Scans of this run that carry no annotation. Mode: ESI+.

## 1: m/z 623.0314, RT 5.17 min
| m/z | rel. int. |
|---|---|
| 331.9440 | 11 |
| 393.9637 | 25 |
| 413.9699 | 14 |
| 415.9652 | 15 |
| 455.9830 | 19 |
| 475.9889 | 24 |
| 477.9854 | 38 |
| 540.0041 | 100 |
| 558.0149 | 32 |
| 623.0313 | 93 |

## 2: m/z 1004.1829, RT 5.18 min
| m/z | rel. int. |
|---|---|
| 133.0353 | 4 |
| 212.0851 | 14 |
| 230.0574 | 5 |
| 247.0864 | 9 |
| 326.1340 | 4 |
| 327.1200 | 21 |
| 344.1478 | 100 |
| 345.1499 | 19 |
| 509.1693 | 8 |
| 644.2662 | 8 |

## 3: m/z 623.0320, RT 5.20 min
| m/z | rel. int. |
|---|---|
| 331.9440 | 13 |
| 393.9643 | 22 |
| 413.9705 | 12 |
| 415.9674 | 12 |
| 455.9837 | 17 |
| 475.9900 | 21 |
| 477.9848 | 36 |
| 540.0036 | 100 |
| 558.0146 | 35 |
| 623.0315 | 97 |

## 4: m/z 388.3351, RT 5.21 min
| m/z | rel. int. |
|---|---|
| 88.0434 | 4 |
| 105.0069 | 5 |
| 114.0650 | 6 |
| 130.9760 | 6 |
| 132.0759 | 74 |
| 150.0896 | 5 |
| 255.2194 | 4 |
| 283.2510 | 100 |
| 284.2530 | 20 |
| 388.3335 | 19 |

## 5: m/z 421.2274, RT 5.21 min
| m/z | rel. int. |
|---|---|
| 130.9760 | 54 |
| 146.9567 | 41 |
| 148.9885 | 37 |
| 167.0003 | 22 |
| 221.0352 | 37 |
| 321.1331 | 65 |
| 393.9637 | 9 |
| 419.1755 | 30 |
| 419.3134 | 9 |
| 421.2258 | 100 |

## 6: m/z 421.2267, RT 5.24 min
| m/z | rel. int. |
|---|---|
| 130.9760 | 57 |
| 141.0626 | 18 |
| 146.9575 | 67 |
| 148.9883 | 34 |
| 167.0010 | 30 |
| 221.0355 | 43 |
| 321.1337 | 83 |
| 322.1332 | 14 |
| 419.1756 | 25 |
| 421.2261 | 100 |

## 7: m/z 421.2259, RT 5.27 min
| m/z | rel. int. |
|---|---|
| 130.0606 | 19 |
| 130.9749 | 100 |
| 146.9575 | 50 |
| 148.9886 | 88 |
| 167.0000 | 38 |
| 351.9486 | 25 |
| 419.1720 | 21 |
| 419.2632 | 25 |
| 421.2232 | 57 |

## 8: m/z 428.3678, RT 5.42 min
| m/z | rel. int. |
|---|---|
| 83.0520 | 3 |
| 107.0576 | 2 |
| 121.0717 | 3 |
| 309.2675 | 100 |
| 310.2697 | 30 |
| 311.2784 | 3 |
| 324.3173 | 8 |
| 428.3667 | 10 |

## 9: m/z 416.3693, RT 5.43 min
| m/z | rel. int. |
|---|---|
| 119.0577 | 3 |
| 132.0762 | 3 |
| 148.9877 | 3 |
| 171.0892 | 3 |
| 297.2661 | 100 |
| 298.2697 | 26 |
| 416.3662 | 7 |

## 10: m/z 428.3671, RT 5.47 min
| m/z | rel. int. |
|---|---|
| 69.0367 | 3 |
| 93.0398 | 3 |
| 130.9779 | 3 |
| 148.9861 | 2 |
| 309.2675 | 100 |
| 310.2718 | 17 |
| 311.2783 | 3 |
| 324.3148 | 5 |
| 428.3682 | 8 |

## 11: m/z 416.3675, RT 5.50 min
| m/z | rel. int. |
|---|---|
| 85.0681 | 2 |
| 119.0576 | 3 |
| 283.2491 | 56 |
| 284.2536 | 13 |
| 297.2669 | 100 |
| 298.2696 | 25 |
| 416.3695 | 8 |

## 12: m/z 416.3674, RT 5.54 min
| m/z | rel. int. |
|---|---|
| 95.0544 | 5 |
| 109.0732 | 2 |
| 283.2492 | 78 |
| 284.2534 | 17 |
| 297.2664 | 100 |
| 298.2709 | 26 |
| 299.2770 | 4 |
| 416.3674 | 10 |

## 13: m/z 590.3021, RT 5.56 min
| m/z | rel. int. |
|---|---|
| 166.0683 | 2 |
| 244.0707 | 5 |
| 311.2834 | 100 |
| 312.2873 | 27 |
| 313.2889 | 4 |
| 510.3459 | 6 |
| 547.2793 | 6 |
| 548.2814 | 3 |
| 587.3943 | 3 |
| 590.2969 | 3 |

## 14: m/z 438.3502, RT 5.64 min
| m/z | rel. int. |
|---|---|
| 98.0294 | 3 |
| 132.0759 | 64 |
| 229.1373 | 5 |
| 309.2700 | 4 |
| 323.2843 | 4 |
| 326.2016 | 3 |
| 395.1602 | 73 |
| 396.1592 | 15 |
| 397.1592 | 7 |
| 438.3495 | 100 |

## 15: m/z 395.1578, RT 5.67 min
| m/z | rel. int. |
|---|---|
| 148.9889 | 7 |
| 395.1555 | 100 |

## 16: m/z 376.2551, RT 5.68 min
| m/z | rel. int. |
|---|---|
| 86.0276 | 24 |
| 119.0576 | 41 |
| 131.0594 | 12 |
| 145.0764 | 100 |
| 146.0805 | 12 |
| 157.0773 | 10 |
| 159.0944 | 56 |
| 160.0979 | 10 |
| 185.1129 | 15 |
| 376.2554 | 33 |

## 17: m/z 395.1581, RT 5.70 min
| m/z | rel. int. |
|---|---|
| 119.0578 | 17 |
| 145.0774 | 20 |
| 297.2699 | 25 |
| 395.1549 | 100 |

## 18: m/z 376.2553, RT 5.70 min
| m/z | rel. int. |
|---|---|
| 86.0272 | 19 |
| 117.0429 | 24 |
| 119.0577 | 86 |
| 120.0604 | 7 |
| 131.0590 | 21 |
| 145.0765 | 100 |
| 146.0795 | 10 |
| 157.0790 | 9 |
| 159.0936 | 49 |
| 376.2547 | 12 |

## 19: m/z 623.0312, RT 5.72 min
| m/z | rel. int. |
|---|---|
| 331.9441 | 10 |
| 393.9634 | 24 |
| 413.9690 | 14 |
| 415.9666 | 16 |
| 455.9822 | 18 |
| 475.9898 | 24 |
| 477.9854 | 39 |
| 540.0038 | 99 |
| 558.0148 | 35 |
| 623.0319 | 100 |

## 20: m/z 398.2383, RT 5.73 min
| m/z | rel. int. |
|---|---|
| 283.2504 | 3 |
| 396.2191 | 4 |
| 398.2388 | 100 |

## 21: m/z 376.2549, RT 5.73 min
| m/z | rel. int. |
|---|---|
| 86.0278 | 21 |
| 117.0416 | 31 |
| 119.0578 | 58 |
| 131.0588 | 24 |
| 145.0765 | 100 |
| 146.0786 | 15 |
| 159.0939 | 46 |
| 160.0949 | 11 |
| 185.1110 | 8 |
| 376.2531 | 10 |

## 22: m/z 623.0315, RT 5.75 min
| m/z | rel. int. |
|---|---|
| 331.9452 | 11 |
| 393.9630 | 23 |
| 413.9700 | 13 |
| 415.9667 | 14 |
| 455.9821 | 17 |
| 475.9888 | 20 |
| 477.9856 | 36 |
| 540.0040 | 97 |
| 558.0157 | 33 |
| 623.0319 | 100 |

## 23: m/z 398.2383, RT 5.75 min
| m/z | rel. int. |
|---|---|
| 340.3424 | 3 |
| 398.2389 | 100 |

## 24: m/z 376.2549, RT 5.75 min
| m/z | rel. int. |
|---|---|
| 86.0292 | 22 |
| 91.0231 | 11 |
| 117.0413 | 24 |
| 119.0572 | 100 |
| 131.0596 | 14 |
| 145.0769 | 97 |
| 146.0817 | 9 |
| 148.9889 | 10 |
| 159.0936 | 79 |
| 376.2505 | 7 |

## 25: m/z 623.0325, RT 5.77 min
| m/z | rel. int. |
|---|---|
| 331.9434 | 13 |
| 393.9635 | 19 |
| 413.9703 | 13 |
| 415.9654 | 15 |
| 455.9824 | 19 |
| 475.9895 | 23 |
| 477.9849 | 41 |
| 540.0044 | 100 |
| 558.0150 | 32 |
| 623.0317 | 98 |

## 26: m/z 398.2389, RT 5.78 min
| m/z | rel. int. |
|---|---|
| 110.0422 | 9 |
| 283.2555 | 8 |
| 311.2867 | 14 |
| 398.2387 | 100 |

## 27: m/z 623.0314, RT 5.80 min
| m/z | rel. int. |
|---|---|
| 331.9442 | 13 |
| 393.9632 | 21 |
| 413.9702 | 16 |
| 415.9657 | 15 |
| 455.9828 | 19 |
| 475.9901 | 24 |
| 477.9852 | 40 |
| 540.0040 | 100 |
| 558.0151 | 36 |
| 623.0317 | 94 |

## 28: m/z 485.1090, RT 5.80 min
| m/z | rel. int. |
|---|---|
| 211.0569 | 8 |
| 485.1063 | 100 |

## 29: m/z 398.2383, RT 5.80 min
| m/z | rel. int. |
|---|---|
| 311.2811 | 91 |
| 398.2364 | 100 |

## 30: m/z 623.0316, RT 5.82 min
| m/z | rel. int. |
|---|---|
| 331.9442 | 13 |
| 393.9634 | 25 |
| 413.9694 | 18 |
| 415.9672 | 13 |
| 455.9832 | 21 |
| 475.9895 | 21 |
| 477.9851 | 41 |
| 540.0037 | 100 |
| 558.0156 | 29 |
| 623.0316 | 91 |

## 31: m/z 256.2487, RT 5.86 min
| m/z | rel. int. |
|---|---|
| 88.0444 | 7 |
| 102.0618 | 10 |
| 111.0542 | 1 |
| 116.0785 | 6 |
| 130.0954 | 2 |
| 144.1119 | 1 |
| 172.1496 | 2 |
| 214.1979 | 2 |
| 256.2489 | 100 |

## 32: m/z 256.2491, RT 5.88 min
| m/z | rel. int. |
|---|---|
| 88.0450 | 8 |
| 97.0733 | 2 |
| 102.0621 | 13 |
| 114.0646 | 2 |
| 116.0804 | 5 |
| 130.0972 | 5 |
| 144.1139 | 2 |
| 214.1978 | 2 |
| 229.0455 | 2 |
| 256.2496 | 100 |

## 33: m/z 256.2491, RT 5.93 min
| m/z | rel. int. |
|---|---|
| 83.0531 | 3 |
| 88.0435 | 18 |
| 102.0620 | 11 |
| 116.0792 | 5 |
| 130.0984 | 3 |
| 144.1131 | 3 |
| 155.0388 | 4 |
| 256.2488 | 100 |

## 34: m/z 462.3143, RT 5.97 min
| m/z | rel. int. |
|---|---|
| 225.0238 | 2 |
| 350.1854 | 9 |
| 351.1904 | 2 |
| 459.3561 | 2 |
| 462.3141 | 100 |

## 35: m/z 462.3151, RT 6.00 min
| m/z | rel. int. |
|---|---|
| 223.0472 | 3 |
| 238.0490 | 3 |
| 299.0443 | 3 |
| 333.1498 | 3 |
| 350.1843 | 13 |
| 351.1886 | 4 |
| 459.3505 | 7 |
| 462.3150 | 100 |

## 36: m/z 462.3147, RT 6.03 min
| m/z | rel. int. |
|---|---|
| 299.0515 | 5 |
| 350.1808 | 13 |
| 351.1807 | 3 |
| 459.3562 | 7 |
| 462.3142 | 100 |

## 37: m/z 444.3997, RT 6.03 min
| m/z | rel. int. |
|---|---|
| 109.0720 | 3 |
| 311.2829 | 100 |
| 312.2876 | 31 |
| 313.2908 | 5 |
| 325.2980 | 15 |
| 444.3991 | 14 |

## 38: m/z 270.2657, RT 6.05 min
| m/z | rel. int. |
|---|---|
| 88.0431 | 14 |
| 148.9910 | 6 |
| 270.2655 | 100 |

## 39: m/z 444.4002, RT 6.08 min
| m/z | rel. int. |
|---|---|
| 84.0468 | 3 |
| 152.0487 | 2 |
| 299.2454 | 2 |
| 301.1097 | 3 |
| 311.2834 | 100 |
| 312.2871 | 34 |
| 313.2910 | 3 |
| 325.2988 | 3 |
| 370.3313 | 2 |
| 444.4014 | 11 |

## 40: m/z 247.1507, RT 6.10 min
| m/z | rel. int. |
|---|---|
| 83.0271 | 4 |
| 107.0322 | 12 |
| 120.0534 | 19 |
| 124.0600 | 100 |
| 125.0577 | 4 |
| 148.0623 | 14 |
| 149.0573 | 4 |
| 154.0491 | 18 |
| 165.0919 | 5 |
| 172.0883 | 6 |

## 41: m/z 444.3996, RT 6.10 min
| m/z | rel. int. |
|---|---|
| 123.0891 | 4 |
| 311.2839 | 100 |
| 312.2851 | 33 |
| 444.4017 | 11 |

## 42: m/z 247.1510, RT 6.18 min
| m/z | rel. int. |
|---|---|
| 98.0290 | 7 |
| 107.0342 | 8 |
| 120.0530 | 19 |
| 121.0371 | 5 |
| 124.0605 | 100 |
| 148.0629 | 27 |
| 154.0512 | 16 |
| 165.0903 | 6 |
| 172.0891 | 7 |

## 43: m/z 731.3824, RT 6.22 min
| m/z | rel. int. |
|---|---|
| 184.0525 | 3 |
| 211.0618 | 4 |
| 520.2953 | 9 |
| 521.3051 | 3 |
| 675.3218 | 7 |
| 676.3261 | 3 |
| 714.3818 | 9 |
| 715.3745 | 3 |
| 716.3856 | 6 |
| 731.3845 | 100 |

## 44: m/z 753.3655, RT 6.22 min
| m/z | rel. int. |
|---|---|
| 184.0512 | 2 |
| 360.1823 | 2 |
| 558.2763 | 3 |
| 579.5330 | 3 |
| 750.5556 | 3 |
| 751.4590 | 3 |
| 753.3647 | 100 |

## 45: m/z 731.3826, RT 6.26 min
| m/z | rel. int. |
|---|---|
| 184.0546 | 18 |
| 194.9830 | 13 |
| 195.0667 | 7 |
| 520.2976 | 12 |
| 521.3035 | 6 |
| 644.0117 | 13 |
| 675.3131 | 5 |
| 714.3770 | 18 |
| 731.3842 | 100 |

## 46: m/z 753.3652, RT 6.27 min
| m/z | rel. int. |
|---|---|
| 360.1885 | 8 |
| 558.2738 | 6 |
| 579.5302 | 16 |
| 750.5672 | 13 |
| 751.5684 | 9 |
| 753.3632 | 100 |

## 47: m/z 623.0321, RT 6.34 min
| m/z | rel. int. |
|---|---|
| 331.9437 | 13 |
| 393.9633 | 23 |
| 413.9724 | 15 |
| 415.9657 | 14 |
| 455.9835 | 19 |
| 475.9894 | 23 |
| 477.9858 | 39 |
| 540.0035 | 100 |
| 558.0162 | 33 |
| 623.0321 | 98 |

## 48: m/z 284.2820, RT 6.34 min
| m/z | rel. int. |
|---|---|
| 88.0450 | 6 |
| 95.0535 | 3 |
| 102.0615 | 13 |
| 130.0962 | 3 |
| 214.1974 | 3 |
| 284.2818 | 100 |

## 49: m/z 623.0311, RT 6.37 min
| m/z | rel. int. |
|---|---|
| 331.9447 | 10 |
| 393.9634 | 19 |
| 413.9709 | 13 |
| 415.9660 | 13 |
| 455.9826 | 19 |
| 475.9890 | 18 |
| 477.9859 | 36 |
| 540.0042 | 100 |
| 558.0135 | 29 |
| 623.0312 | 94 |

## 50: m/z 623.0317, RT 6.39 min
| m/z | rel. int. |
|---|---|
| 331.9422 | 12 |
| 393.9640 | 22 |
| 413.9711 | 13 |
| 415.9664 | 15 |
| 455.9825 | 18 |
| 475.9898 | 21 |
| 477.9849 | 40 |
| 540.0042 | 100 |
| 558.0140 | 34 |
| 623.0316 | 89 |

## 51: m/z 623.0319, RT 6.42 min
| m/z | rel. int. |
|---|---|
| 393.9628 | 23 |
| 413.9706 | 14 |
| 415.9661 | 15 |
| 455.9828 | 21 |
| 475.9893 | 23 |
| 477.9857 | 41 |
| 540.0038 | 100 |
| 541.0068 | 10 |
| 558.0147 | 34 |
| 623.0312 | 99 |

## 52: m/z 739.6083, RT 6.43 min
| m/z | rel. int. |
|---|---|
| 123.0150 | 5 |
| 184.0545 | 4 |
| 198.9538 | 3 |
| 381.2899 | 100 |
| 382.2912 | 16 |
| 383.2970 | 4 |
| 385.2278 | 12 |
| 565.5123 | 4 |
| 644.0095 | 9 |

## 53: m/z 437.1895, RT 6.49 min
| m/z | rel. int. |
|---|---|
| 123.0919 | 5 |
| 229.1376 | 9 |
| 326.1979 | 10 |
| 437.1868 | 100 |

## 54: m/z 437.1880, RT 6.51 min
| m/z | rel. int. |
|---|---|
| 183.1291 | 13 |
| 229.1381 | 13 |
| 299.2472 | 5 |
| 437.1877 | 100 |

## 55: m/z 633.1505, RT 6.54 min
| m/z | rel. int. |
|---|---|
| 73.0099 | 2 |
| 223.0478 | 3 |
| 224.0486 | 2 |
| 225.0452 | 2 |
| 301.0528 | 2 |
| 355.0577 | 3 |
| 356.0707 | 2 |
| 357.0611 | 4 |
| 359.0255 | 2 |
| 633.1507 | 100 |

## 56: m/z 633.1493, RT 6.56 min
| m/z | rel. int. |
|---|---|
| 223.0436 | 2 |
| 224.0482 | 2 |
| 225.0264 | 1 |
| 299.0483 | 1 |
| 300.0502 | 2 |
| 356.0622 | 2 |
| 357.0613 | 5 |
| 360.0181 | 2 |
| 361.0128 | 1 |
| 633.1505 | 100 |

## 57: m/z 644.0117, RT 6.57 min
| m/z | rel. int. |
|---|---|
| 255.2187 | 28 |
| 256.2211 | 6 |
| 283.2511 | 100 |
| 284.2537 | 36 |
| 311.2851 | 35 |
| 312.2875 | 7 |
| 640.5922 | 17 |
| 641.5908 | 17 |

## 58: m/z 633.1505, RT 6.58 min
| m/z | rel. int. |
|---|---|
| 73.0118 | 2 |
| 223.0477 | 2 |
| 284.9947 | 2 |
| 286.9927 | 2 |
| 301.0526 | 2 |
| 355.0588 | 3 |
| 356.0622 | 3 |
| 357.0583 | 5 |
| 358.0581 | 2 |
| 633.1503 | 100 |

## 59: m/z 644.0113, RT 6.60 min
| m/z | rel. int. |
|---|---|
| 91.0255 | 3 |
| 255.2183 | 30 |
| 283.2503 | 100 |
| 284.2525 | 18 |
| 285.2548 | 5 |
| 311.2822 | 23 |
| 312.2876 | 5 |
| 640.5873 | 8 |
| 641.5901 | 12 |
| 642.4186 | 4 |

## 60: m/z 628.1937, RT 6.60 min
| m/z | rel. int. |
|---|---|
| 223.0456 | 63 |
| 225.0233 | 31 |
| 284.9950 | 53 |
| 299.0500 | 58 |
| 355.0610 | 100 |
| 356.0627 | 40 |
| 357.0585 | 34 |
| 359.0188 | 37 |
| 371.0909 | 39 |
| 625.0392 | 20 |

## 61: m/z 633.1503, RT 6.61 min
| m/z | rel. int. |
|---|---|
| 223.0494 | 2 |
| 284.9971 | 4 |
| 286.9951 | 4 |
| 299.0538 | 2 |
| 301.0530 | 4 |
| 355.0660 | 4 |
| 356.0600 | 2 |
| 357.0589 | 5 |
| 361.0134 | 3 |
| 633.1497 | 100 |

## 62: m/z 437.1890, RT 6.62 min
| m/z | rel. int. |
|---|---|
| 183.1277 | 7 |
| 229.1370 | 11 |
| 299.2462 | 6 |
| 437.1892 | 100 |

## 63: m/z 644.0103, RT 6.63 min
| m/z | rel. int. |
|---|---|
| 255.2174 | 27 |
| 256.2238 | 6 |
| 283.2508 | 100 |
| 284.2526 | 27 |
| 285.2567 | 5 |
| 311.2821 | 34 |
| 312.2863 | 8 |
| 640.5845 | 16 |
| 641.5875 | 12 |
| 642.4230 | 19 |

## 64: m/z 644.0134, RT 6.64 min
| m/z | rel. int. |
|---|---|
| 255.2167 | 20 |
| 256.2229 | 5 |
| 257.2211 | 4 |
| 283.2499 | 100 |
| 284.2538 | 26 |
| 311.2826 | 24 |
| 312.2889 | 12 |
| 640.5879 | 17 |
| 641.5883 | 14 |
| 642.4218 | 27 |

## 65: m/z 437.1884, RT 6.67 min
| m/z | rel. int. |
|---|---|
| 70.0282 | 7 |
| 229.1385 | 12 |
| 341.2984 | 6 |
| 435.2580 | 5 |
| 437.1870 | 100 |

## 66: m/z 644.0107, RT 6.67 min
| m/z | rel. int. |
|---|---|
| 255.2175 | 24 |
| 256.2223 | 5 |
| 283.2512 | 100 |
| 284.2527 | 30 |
| 285.2561 | 4 |
| 311.2827 | 39 |
| 640.5875 | 19 |
| 641.5860 | 11 |
| 642.4200 | 10 |
| 644.0178 | 5 |

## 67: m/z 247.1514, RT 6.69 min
| m/z | rel. int. |
|---|---|
| 70.0297 | 5 |
| 83.0271 | 7 |
| 107.0315 | 5 |
| 120.0534 | 15 |
| 124.0604 | 100 |
| 125.0641 | 11 |
| 148.0621 | 25 |
| 154.0505 | 8 |
| 165.0903 | 8 |
| 189.0909 | 5 |

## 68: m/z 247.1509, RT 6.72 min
| m/z | rel. int. |
|---|---|
| 70.0276 | 3 |
| 98.0280 | 3 |
| 103.0249 | 3 |
| 107.0316 | 7 |
| 120.0535 | 17 |
| 121.0582 | 3 |
| 124.0601 | 100 |
| 148.0635 | 27 |
| 165.0922 | 9 |
| 172.0925 | 3 |

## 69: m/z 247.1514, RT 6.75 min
| m/z | rel. int. |
|---|---|
| 98.0268 | 3 |
| 107.0310 | 8 |
| 120.0527 | 13 |
| 124.0599 | 100 |
| 125.0644 | 7 |
| 148.0628 | 20 |
| 154.0511 | 8 |
| 165.0910 | 7 |
| 174.1074 | 3 |
| 189.0920 | 3 |

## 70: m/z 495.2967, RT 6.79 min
| m/z | rel. int. |
|---|---|
| 184.8691 | 5 |
| 495.2968 | 100 |

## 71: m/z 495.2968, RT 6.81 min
| m/z | rel. int. |
|---|---|
| 184.8710 | 5 |
| 493.2211 | 10 |
| 495.2983 | 100 |

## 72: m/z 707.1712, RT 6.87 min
| m/z | rel. int. |
|---|---|
| 184.0533 | 4 |
| 223.0467 | 2 |
| 284.9982 | 2 |
| 300.0483 | 3 |
| 355.0630 | 3 |
| 357.0564 | 4 |
| 360.0201 | 2 |
| 607.3935 | 3 |
| 704.4997 | 2 |
| 707.1714 | 100 |

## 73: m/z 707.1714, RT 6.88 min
| m/z | rel. int. |
|---|---|
| 225.0236 | 2 |
| 299.0545 | 5 |
| 355.0549 | 3 |
| 356.0572 | 4 |
| 357.0661 | 2 |
| 359.0185 | 3 |
| 360.0173 | 3 |
| 361.0140 | 2 |
| 373.0882 | 2 |
| 707.1713 | 100 |

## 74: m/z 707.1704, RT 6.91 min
| m/z | rel. int. |
|---|---|
| 284.9983 | 2 |
| 299.0497 | 3 |
| 355.0618 | 4 |
| 356.0608 | 3 |
| 357.0598 | 4 |
| 360.0197 | 2 |
| 361.0203 | 2 |
| 373.0924 | 2 |
| 431.0764 | 2 |
| 707.1705 | 100 |

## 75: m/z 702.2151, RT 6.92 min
| m/z | rel. int. |
|---|---|
| 223.0484 | 47 |
| 225.0255 | 27 |
| 284.9985 | 33 |
| 299.0521 | 54 |
| 301.0494 | 17 |
| 355.0613 | 100 |
| 356.0611 | 36 |
| 359.0184 | 60 |
| 371.0972 | 24 |
| 429.0821 | 28 |

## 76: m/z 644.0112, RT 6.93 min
| m/z | rel. int. |
|---|---|
| 255.2165 | 26 |
| 283.2495 | 100 |
| 284.2542 | 18 |
| 285.2573 | 6 |
| 311.2837 | 29 |
| 312.2870 | 6 |
| 534.3383 | 7 |
| 640.5881 | 12 |
| 641.5963 | 14 |
| 644.0087 | 6 |

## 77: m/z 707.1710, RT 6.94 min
| m/z | rel. int. |
|---|---|
| 223.0474 | 2 |
| 284.9972 | 2 |
| 286.9978 | 3 |
| 299.0504 | 3 |
| 355.0620 | 4 |
| 356.0593 | 3 |
| 357.0574 | 3 |
| 361.0186 | 2 |
| 607.3921 | 2 |
| 707.1706 | 100 |

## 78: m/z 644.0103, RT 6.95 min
| m/z | rel. int. |
|---|---|
| 95.0554 | 4 |
| 184.8711 | 6 |
| 255.2180 | 29 |
| 256.2206 | 5 |
| 283.2509 | 100 |
| 284.2543 | 27 |
| 311.2840 | 43 |
| 312.2874 | 13 |
| 640.5816 | 21 |
| 641.5921 | 12 |

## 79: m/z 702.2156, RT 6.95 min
| m/z | rel. int. |
|---|---|
| 223.0460 | 45 |
| 224.0466 | 19 |
| 225.0252 | 40 |
| 284.9956 | 45 |
| 299.0508 | 59 |
| 355.0595 | 100 |
| 356.0653 | 34 |
| 357.0561 | 20 |
| 359.0181 | 54 |
| 360.0181 | 23 |

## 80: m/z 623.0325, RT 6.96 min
| m/z | rel. int. |
|---|---|
| 331.9433 | 12 |
| 393.9629 | 20 |
| 413.9702 | 12 |
| 415.9665 | 14 |
| 455.9825 | 18 |
| 475.9899 | 20 |
| 477.9857 | 37 |
| 540.0040 | 100 |
| 558.0149 | 32 |
| 623.0317 | 93 |

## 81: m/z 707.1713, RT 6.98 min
| m/z | rel. int. |
|---|---|
| 184.0512 | 5 |
| 301.0432 | 4 |
| 355.0563 | 4 |
| 356.0555 | 5 |
| 357.0586 | 9 |
| 495.2629 | 10 |
| 551.3323 | 8 |
| 607.3987 | 5 |
| 663.4557 | 6 |
| 707.1705 | 100 |

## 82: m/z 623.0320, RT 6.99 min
| m/z | rel. int. |
|---|---|
| 331.9443 | 11 |
| 393.9637 | 20 |
| 413.9698 | 14 |
| 415.9648 | 11 |
| 455.9828 | 20 |
| 475.9894 | 25 |
| 477.9858 | 35 |
| 540.0043 | 100 |
| 558.0151 | 33 |
| 623.0317 | 100 |

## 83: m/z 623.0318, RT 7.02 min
| m/z | rel. int. |
|---|---|
| 331.9428 | 11 |
| 393.9635 | 18 |
| 413.9710 | 14 |
| 415.9662 | 15 |
| 455.9836 | 17 |
| 475.9908 | 19 |
| 477.9853 | 42 |
| 540.0037 | 100 |
| 558.0148 | 34 |
| 623.0318 | 97 |

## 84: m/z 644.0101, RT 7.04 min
| m/z | rel. int. |
|---|---|
| 255.2167 | 22 |
| 256.2240 | 6 |
| 283.2510 | 100 |
| 284.2531 | 29 |
| 297.2744 | 5 |
| 311.2835 | 30 |
| 312.2913 | 8 |
| 534.3523 | 7 |
| 640.5883 | 15 |
| 641.5887 | 12 |

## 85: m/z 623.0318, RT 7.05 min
| m/z | rel. int. |
|---|---|
| 331.9440 | 11 |
| 393.9627 | 20 |
| 413.9701 | 14 |
| 415.9664 | 11 |
| 455.9830 | 18 |
| 475.9897 | 20 |
| 477.9843 | 35 |
| 540.0037 | 100 |
| 558.0146 | 33 |
| 623.0317 | 93 |

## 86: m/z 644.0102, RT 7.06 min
| m/z | rel. int. |
|---|---|
| 255.2162 | 23 |
| 256.2223 | 6 |
| 283.2498 | 100 |
| 284.2519 | 35 |
| 311.2828 | 27 |
| 312.2887 | 5 |
| 534.3436 | 4 |
| 640.5862 | 11 |
| 641.5961 | 17 |
| 644.0165 | 5 |

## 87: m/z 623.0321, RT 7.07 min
| m/z | rel. int. |
|---|---|
| 331.9442 | 12 |
| 393.9634 | 19 |
| 413.9713 | 13 |
| 415.9657 | 13 |
| 455.9833 | 19 |
| 475.9900 | 19 |
| 477.9857 | 38 |
| 540.0038 | 100 |
| 558.0146 | 33 |
| 623.0311 | 97 |

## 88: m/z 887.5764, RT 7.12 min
| m/z | rel. int. |
|---|---|
| 190.8819 | 1 |
| 299.2451 | 1 |
| 370.2534 | 1 |
| 593.5487 | 1 |
| 645.3479 | 6 |
| 646.3485 | 2 |
| 884.6052 | 1 |
| 887.5756 | 100 |

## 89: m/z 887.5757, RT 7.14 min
| m/z | rel. int. |
|---|---|
| 190.8832 | 2 |
| 524.4756 | 1 |
| 645.3467 | 7 |
| 646.3544 | 2 |
| 659.3612 | 1 |
| 686.4413 | 1 |
| 887.5759 | 100 |

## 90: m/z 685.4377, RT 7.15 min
| m/z | rel. int. |
|---|---|
| 311.2831 | 1 |
| 685.4366 | 100 |

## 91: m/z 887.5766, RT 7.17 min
| m/z | rel. int. |
|---|---|
| 631.3308 | 3 |
| 632.3310 | 2 |
| 645.3513 | 4 |
| 685.4288 | 2 |
| 887.5754 | 100 |

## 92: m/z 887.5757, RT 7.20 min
| m/z | rel. int. |
|---|---|
| 631.3310 | 4 |
| 645.3489 | 6 |
| 646.3448 | 2 |
| 659.3588 | 1 |
| 887.5736 | 100 |

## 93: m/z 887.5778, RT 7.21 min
| m/z | rel. int. |
|---|---|
| 190.8826 | 2 |
| 300.2478 | 2 |
| 631.3251 | 3 |
| 632.3360 | 2 |
| 645.3461 | 6 |
| 885.3917 | 2 |
| 887.5738 | 100 |

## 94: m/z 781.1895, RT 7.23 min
| m/z | rel. int. |
|---|---|
| 299.0498 | 6 |
| 300.0502 | 5 |
| 301.0515 | 4 |
| 355.0593 | 8 |
| 356.0551 | 8 |
| 357.0655 | 9 |
| 358.0574 | 4 |
| 359.0195 | 6 |
| 551.3286 | 3 |
| 781.1908 | 100 |

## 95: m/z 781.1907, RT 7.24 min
| m/z | rel. int. |
|---|---|
| 223.0471 | 6 |
| 284.9968 | 5 |
| 299.0504 | 8 |
| 300.0491 | 6 |
| 355.0612 | 9 |
| 356.0604 | 6 |
| 357.0607 | 9 |
| 359.0229 | 4 |
| 360.0144 | 5 |
| 781.1899 | 100 |

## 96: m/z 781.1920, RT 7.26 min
| m/z | rel. int. |
|---|---|
| 223.0453 | 5 |
| 284.9970 | 4 |
| 299.0504 | 8 |
| 301.0466 | 5 |
| 355.0584 | 11 |
| 356.0616 | 9 |
| 357.0600 | 10 |
| 359.0206 | 5 |
| 429.0829 | 4 |
| 781.1912 | 100 |

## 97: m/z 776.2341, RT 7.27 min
| m/z | rel. int. |
|---|---|
| 223.0463 | 31 |
| 284.9946 | 24 |
| 299.0501 | 52 |
| 355.0611 | 100 |
| 356.0611 | 38 |
| 357.0617 | 25 |
| 359.0198 | 44 |
| 360.0187 | 14 |
| 371.0928 | 25 |
| 429.0829 | 21 |

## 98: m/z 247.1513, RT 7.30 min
| m/z | rel. int. |
|---|---|
| 83.0292 | 4 |
| 107.0324 | 8 |
| 120.0525 | 9 |
| 124.0600 | 100 |
| 125.0639 | 3 |
| 148.0624 | 24 |
| 154.0511 | 4 |
| 165.0909 | 14 |
| 174.1054 | 2 |
| 189.0937 | 3 |

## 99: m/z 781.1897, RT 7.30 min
| m/z | rel. int. |
|---|---|
| 122.0682 | 4 |
| 223.0448 | 4 |
| 299.0476 | 8 |
| 301.0469 | 4 |
| 355.0601 | 7 |
| 356.0617 | 7 |
| 357.0595 | 12 |
| 359.0187 | 5 |
| 607.3931 | 3 |
| 781.1891 | 100 |

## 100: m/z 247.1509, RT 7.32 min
| m/z | rel. int. |
|---|---|
| 83.0273 | 4 |
| 107.0313 | 14 |
| 120.0530 | 6 |
| 124.0597 | 100 |
| 125.0633 | 8 |
| 148.0630 | 27 |
| 149.0668 | 5 |
| 154.0496 | 6 |
| 165.0918 | 9 |
| 189.0951 | 3 |

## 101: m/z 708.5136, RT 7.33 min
| m/z | rel. int. |
|---|---|
| 495.2643 | 74 |
| 496.2672 | 26 |
| 551.3277 | 100 |
| 552.3308 | 22 |
| 607.3931 | 78 |
| 608.3928 | 35 |
| 663.4551 | 72 |
| 664.4568 | 29 |
| 705.2070 | 27 |
| 706.2101 | 31 |

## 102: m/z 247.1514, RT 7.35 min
| m/z | rel. int. |
|---|---|
| 83.0278 | 5 |
| 107.0318 | 10 |
| 120.0521 | 6 |
| 124.0600 | 100 |
| 125.0626 | 4 |
| 148.0623 | 32 |
| 149.0679 | 4 |
| 154.0498 | 9 |
| 165.0907 | 7 |
| 245.1145 | 3 |

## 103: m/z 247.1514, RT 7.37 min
| m/z | rel. int. |
|---|---|
| 83.0277 | 5 |
| 107.0307 | 8 |
| 120.0533 | 6 |
| 124.0599 | 100 |
| 148.0623 | 23 |
| 154.0488 | 7 |
| 165.0917 | 11 |
| 189.0900 | 2 |

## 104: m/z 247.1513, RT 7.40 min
| m/z | rel. int. |
|---|---|
| 83.0263 | 4 |
| 98.0310 | 2 |
| 107.0325 | 4 |
| 120.0539 | 11 |
| 124.0601 | 100 |
| 125.0621 | 3 |
| 148.0623 | 21 |
| 154.0509 | 4 |
| 165.0923 | 8 |

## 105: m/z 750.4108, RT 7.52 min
| m/z | rel. int. |
|---|---|
| 693.3584 | 3 |
| 694.3573 | 2 |
| 709.3830 | 100 |
| 710.3860 | 50 |
| 711.3818 | 59 |
| 712.3834 | 19 |
| 713.3967 | 4 |

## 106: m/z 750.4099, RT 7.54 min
| m/z | rel. int. |
|---|---|
| 693.3481 | 2 |
| 709.3829 | 100 |
| 710.3853 | 49 |
| 711.3826 | 54 |
| 712.3853 | 18 |
| 713.3881 | 3 |

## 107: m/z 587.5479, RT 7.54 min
| m/z | rel. int. |
|---|---|
| 80.9169 | 3 |
| 123.0141 | 4 |
| 437.1872 | 5 |
| 558.0240 | 7 |
| 585.4510 | 2 |
| 585.4904 | 4 |
| 587.5473 | 100 |

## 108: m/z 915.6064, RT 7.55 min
| m/z | rel. int. |
|---|---|
| 194.9837 | 2 |
| 645.3369 | 6 |
| 673.3768 | 3 |
| 915.6072 | 100 |

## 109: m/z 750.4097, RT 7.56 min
| m/z | rel. int. |
|---|---|
| 693.3462 | 4 |
| 709.3829 | 100 |
| 710.3851 | 52 |
| 711.3837 | 51 |
| 712.3845 | 17 |
| 713.3900 | 3 |

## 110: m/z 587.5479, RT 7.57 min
| m/z | rel. int. |
|---|---|
| 158.9414 | 3 |
| 223.0775 | 2 |
| 437.1853 | 5 |
| 558.0148 | 6 |
| 584.2767 | 4 |
| 585.4773 | 3 |
| 587.5468 | 100 |

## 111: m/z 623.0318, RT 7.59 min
| m/z | rel. int. |
|---|---|
| 331.9432 | 12 |
| 393.9636 | 21 |
| 413.9700 | 13 |
| 415.9673 | 14 |
| 455.9823 | 20 |
| 475.9907 | 22 |
| 477.9859 | 37 |
| 540.0040 | 87 |
| 558.0162 | 33 |
| 623.0314 | 100 |

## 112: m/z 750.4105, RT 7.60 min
| m/z | rel. int. |
|---|---|
| 709.3824 | 100 |
| 710.3857 | 50 |
| 711.3812 | 56 |
| 712.3826 | 20 |
| 713.3831 | 4 |

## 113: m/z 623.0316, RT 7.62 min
| m/z | rel. int. |
|---|---|
| 393.9649 | 22 |
| 413.9698 | 12 |
| 415.9664 | 13 |
| 455.9827 | 16 |
| 475.9890 | 21 |
| 477.9859 | 40 |
| 540.0043 | 100 |
| 541.0077 | 11 |
| 558.0141 | 30 |
| 623.0312 | 93 |

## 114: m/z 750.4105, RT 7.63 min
| m/z | rel. int. |
|---|---|
| 693.3511 | 2 |
| 709.3828 | 100 |
| 710.3856 | 51 |
| 711.3809 | 52 |
| 712.3826 | 23 |
| 713.3835 | 3 |

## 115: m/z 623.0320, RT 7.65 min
| m/z | rel. int. |
|---|---|
| 393.9624 | 20 |
| 413.9711 | 12 |
| 415.9656 | 11 |
| 455.9826 | 16 |
| 475.9882 | 17 |
| 477.9857 | 34 |
| 540.0038 | 89 |
| 541.0066 | 9 |
| 558.0153 | 35 |
| 623.0319 | 100 |

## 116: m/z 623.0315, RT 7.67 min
| m/z | rel. int. |
|---|---|
| 331.9440 | 12 |
| 393.9644 | 25 |
| 413.9701 | 14 |
| 415.9679 | 14 |
| 455.9831 | 20 |
| 475.9902 | 27 |
| 477.9860 | 37 |
| 540.0035 | 95 |
| 558.0164 | 36 |
| 623.0323 | 100 |

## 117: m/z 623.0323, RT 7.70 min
| m/z | rel. int. |
|---|---|
| 331.9427 | 10 |
| 393.9630 | 18 |
| 413.9688 | 12 |
| 415.9665 | 16 |
| 455.9818 | 17 |
| 475.9900 | 20 |
| 477.9856 | 34 |
| 540.0032 | 100 |
| 558.0152 | 27 |
| 623.0315 | 95 |

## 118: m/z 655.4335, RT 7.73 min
| m/z | rel. int. |
|---|---|
| 283.2498 | 11 |
| 297.2656 | 6 |
| 311.2818 | 4 |
| 417.2368 | 3 |
| 445.2682 | 30 |
| 446.2653 | 5 |
| 460.2914 | 84 |
| 461.2943 | 31 |
| 462.2952 | 5 |
| 655.4326 | 100 |

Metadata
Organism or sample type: Staphylococcus sp.
Acquired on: impact HD
Preparation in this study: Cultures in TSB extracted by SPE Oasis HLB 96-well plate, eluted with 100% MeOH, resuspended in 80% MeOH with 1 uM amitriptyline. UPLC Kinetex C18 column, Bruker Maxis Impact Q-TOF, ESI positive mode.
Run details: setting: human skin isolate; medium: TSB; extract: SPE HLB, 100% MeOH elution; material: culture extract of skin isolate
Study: Human Skin Microbiome Isolates
